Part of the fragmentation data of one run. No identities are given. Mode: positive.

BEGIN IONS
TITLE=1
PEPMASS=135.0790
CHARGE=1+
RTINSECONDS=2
56.0375 22
83.0242 27
84.0320 103
93.0448 999
94.0527 811
95.0557 17
95.0610 34
107.0856 38
109.0396 14
135.0792 657
END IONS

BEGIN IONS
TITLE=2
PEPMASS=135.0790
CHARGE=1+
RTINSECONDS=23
56.0375 18
68.0373 13
83.0242 29
84.0320 95
93.0448 999
94.0526 846
95.0557 16
95.0605 29
107.0855 15
135.0792 634
END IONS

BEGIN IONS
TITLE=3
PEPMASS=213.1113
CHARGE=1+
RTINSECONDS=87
93.0701 415
107.0857 631
109.0650 362
135.0807 450
149.0964 534
153.0912 907
169.0863 625
177.0912 350
195.1017 999
213.1103 932
END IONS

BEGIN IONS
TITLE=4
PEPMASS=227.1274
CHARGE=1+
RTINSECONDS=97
99.0442 185
107.0857 177
109.1013 420
123.0806 290
125.0599 254
125.0962 500
151.1120 219
167.0706 240
209.1536 164
227.1258 999
END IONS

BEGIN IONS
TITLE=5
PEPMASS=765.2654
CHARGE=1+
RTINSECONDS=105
73.9762 28
106.8987 27
185.0807 43
213.1138 37
287.1003 288
501.1580 999
502.1657 102
714.3088 34
END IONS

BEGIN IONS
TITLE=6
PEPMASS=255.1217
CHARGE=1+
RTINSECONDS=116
99.0441 620
109.0649 359
111.0805 317
167.0704 598
177.0909 325
191.1068 297
219.1023 457
237.1121 571
237.1468 326
255.1205 999
END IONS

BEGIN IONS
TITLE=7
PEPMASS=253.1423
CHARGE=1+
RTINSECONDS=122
95.0857 61
99.0441 93
109.0649 100
123.0804 72
125.0599 62
159.0805 99
175.1117 100
235.0953 66
235.1319 87
253.1413 999
END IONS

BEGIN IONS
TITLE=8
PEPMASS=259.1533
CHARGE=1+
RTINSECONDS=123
97.0649 781
101.0598 318
111.0805 643
139.0755 495
159.1171 321
163.1119 388
177.1275 464
205.1226 947
223.1331 999
259.1517 562
END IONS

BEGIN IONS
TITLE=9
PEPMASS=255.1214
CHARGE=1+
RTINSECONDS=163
99.0441 327
107.0857 230
109.0650 354
121.1011 232
125.0598 236
191.1069 233
219.1022 369
219.1376 281
237.1479 296
255.1205 999
END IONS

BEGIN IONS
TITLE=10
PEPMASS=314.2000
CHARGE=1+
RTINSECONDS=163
93.0700 591
95.0856 849
99.0442 640
109.0650 769
111.0805 576
123.0805 582
125.0598 999
125.0962 571
277.1793 585
314.2007 569
END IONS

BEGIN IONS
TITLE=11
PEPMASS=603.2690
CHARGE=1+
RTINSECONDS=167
161.0962 29
165.0911 33
207.1018 22
227.0589 165
245.0697 999
246.0731 30
263.0800 554
264.0839 18
415.1642 998
416.1674 52
END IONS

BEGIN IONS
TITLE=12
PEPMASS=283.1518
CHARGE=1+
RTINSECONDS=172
81.0701 285
95.0492 414
95.0856 282
99.0441 456
107.0856 283
109.0650 285
163.1120 346
181.1224 288
265.1431 299
283.1526 999
END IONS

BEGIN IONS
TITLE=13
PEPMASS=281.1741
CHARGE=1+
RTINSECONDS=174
95.0857 130
99.0441 188
107.0855 134
109.0650 123
123.0420 151
165.0911 116
183.1018 158
245.1536 118
263.1630 166
281.1723 999
END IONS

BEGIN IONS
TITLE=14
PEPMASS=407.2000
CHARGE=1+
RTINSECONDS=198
167.0680 51
227.1276 55
233.1151 71
245.1382 53
251.1254 921
252.1287 52
265.1409 68
293.1356 128
389.1918 48
407.2028 999
END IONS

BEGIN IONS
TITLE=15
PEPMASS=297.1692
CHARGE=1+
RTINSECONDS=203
71.0495 417
81.0701 358
95.0855 419
107.0492 615
109.0649 348
123.0804 737
133.0648 999
153.0911 516
210.1208 603
297.1667 556
END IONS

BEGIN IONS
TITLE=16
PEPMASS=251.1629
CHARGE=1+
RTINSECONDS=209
81.0701 96
93.0700 100
95.0857 98
105.0700 92
107.0856 139
123.0806 85
133.1011 95
147.1170 84
233.1531 134
251.1622 999
END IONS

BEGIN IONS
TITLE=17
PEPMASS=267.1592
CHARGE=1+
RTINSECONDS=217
81.0701 553
93.0700 541
99.0441 682
111.0805 547
121.1012 580
127.1117 681
155.1067 562
209.1171 834
249.1480 877
267.1571 999
END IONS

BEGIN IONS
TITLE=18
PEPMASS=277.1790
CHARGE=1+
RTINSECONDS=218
81.0700 585
93.0700 514
95.0856 680
107.0856 720
109.0649 629
119.0854 506
121.1013 648
137.0598 764
149.1327 585
277.1793 999
END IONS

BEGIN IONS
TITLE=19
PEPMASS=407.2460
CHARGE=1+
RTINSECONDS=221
81.0700 258
95.0856 260
99.0442 192
107.0856 185
109.0650 164
123.0806 170
125.0960 262
135.0803 149
227.1273 172
407.2411 999
END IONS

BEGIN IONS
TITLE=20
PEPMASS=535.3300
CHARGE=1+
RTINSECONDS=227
95.0856 69
99.0441 87
107.0858 74
109.0650 70
123.0807 63
125.0962 109
227.1275 92
335.1828 62
419.2444 102
535.3317 999
END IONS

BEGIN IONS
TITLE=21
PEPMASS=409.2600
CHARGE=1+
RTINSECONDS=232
85.0649 408
95.0856 428
99.0442 685
107.0855 505
109.0648 464
111.0805 413
123.0806 422
125.0962 701
373.2318 392
409.2578 999
END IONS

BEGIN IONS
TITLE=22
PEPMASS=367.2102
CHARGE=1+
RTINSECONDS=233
81.0701 351
93.0700 350
95.0855 354
99.0442 543
107.0856 491
149.0963 385
155.1431 447
275.2001 449
349.2008 359
367.2092 999
END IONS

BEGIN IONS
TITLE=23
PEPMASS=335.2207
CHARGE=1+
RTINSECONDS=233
81.0700 105
93.0699 119
95.0856 127
99.0441 141
107.0856 170
119.0856 121
133.1013 103
147.1168 184
317.2115 110
335.2194 999
END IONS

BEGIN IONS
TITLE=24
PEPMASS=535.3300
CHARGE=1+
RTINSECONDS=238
93.0700 72
95.0856 76
99.0439 62
107.0857 94
123.0805 66
125.0961 128
149.0961 61
309.1668 137
379.2096 69
535.3307 999
END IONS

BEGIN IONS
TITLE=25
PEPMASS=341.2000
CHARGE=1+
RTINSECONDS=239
81.0702 950
93.0699 742
95.0856 999
97.0649 916
107.0855 988
125.0597 929
135.1167 840
153.0911 850
217.1428 854
305.1742 806
END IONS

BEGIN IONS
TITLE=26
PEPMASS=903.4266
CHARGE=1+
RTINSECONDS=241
227.0593 46
227.1281 20
241.0755 30
245.0696 254
263.0803 160
283.0847 73
301.0952 242
319.1059 36
471.1902 999
472.1933 72
END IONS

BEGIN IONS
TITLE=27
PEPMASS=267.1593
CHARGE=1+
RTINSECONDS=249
81.0702 633
93.0700 579
95.0856 826
99.0441 637
107.0857 603
109.0648 713
209.1173 742
231.1383 720
249.1483 921
267.1573 999
END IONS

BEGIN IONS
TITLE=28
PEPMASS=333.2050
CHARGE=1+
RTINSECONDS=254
81.0700 169
95.0856 215
107.0856 140
109.1012 137
121.1013 126
269.1892 157
279.2314 153
287.2003 290
315.1952 459
333.2039 999
END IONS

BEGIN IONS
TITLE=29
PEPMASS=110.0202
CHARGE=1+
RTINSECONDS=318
67.0546 50
72.9374 28
77.9990 68
81.0701 18
86.0066 43
87.0042 999
88.0044 14
90.9477 20
96.0094 144
97.0095 14
END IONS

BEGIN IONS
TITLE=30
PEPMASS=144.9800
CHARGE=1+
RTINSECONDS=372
62.9295 152
103.9556 88
121.9662 999
144.9823 102
END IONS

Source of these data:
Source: Homo sapiens
Acquired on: Q Exactive
Study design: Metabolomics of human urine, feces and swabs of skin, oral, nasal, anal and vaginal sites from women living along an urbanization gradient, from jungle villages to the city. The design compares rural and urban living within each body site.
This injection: clinical group: healthy; extract: ethanol-water (9:1); material: vagina; method: C18 positive ESI, Q Exactive
Title: Amerindians UrbanizationGradient
Repository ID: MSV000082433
